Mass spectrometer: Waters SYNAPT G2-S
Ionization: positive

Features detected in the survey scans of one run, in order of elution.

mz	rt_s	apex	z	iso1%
199.180	361	1.6e2	-	-
187.126	361	1.5e2	-	-
149.024	361	1.4e2	-	-
194.116	362	1.9e2	-	-
240.232	362	1.6e2	-	-
325.211	362	1.8e2	-	-
331.713	362	1.3e2	-	-
301.286	364	2.1e2	-	-
331.714	365	1.4e2	-	-
279.091	365	2.3e2	-	-
147.012	365	1.4e2	-	-
477.262	367	1.6e2	-	-
240.231	367	1.6e2	-	-
256.964	367	2.1e2	-	-
391.199	368	1.4e2	-	-
331.214	368	1.6e2	-	-
154.977	368	1.7e2	-	-
448.253	369	2.4e2	-	-
129.102	369	1.7e2	-	-
492.275	369	1.8e2	-	-
114.948	369	1.3e2	-	-
491.268	369	1.7e2	-	-
173.984	370	1.8e2	-	-
171.112	370	1.4e2	-	-
256.966	371	2.8e2	-	-
513.306	371	1.5e2	-	-
477.260	371	1.4e2	-	-
279.094	372	2.1e2	-	-
292.141	372	1.4e2	-	-
194.118	372	1.6e2	-	-
149.022	373	1.5e2	-	-
388.177	373	1.4e2	-	-
205.161	373	1.5e2	-	-
446.266	373	2.6e2	-	-
301.285	373	1.9e2	-	-
492.279	373	1.5e2	1	40
558.322	375	1.5e2	-	-
157.976	375	1.8e2	-	-
159.970	377	1.9e2	-	-
421.236	377	1.4e2	-	-
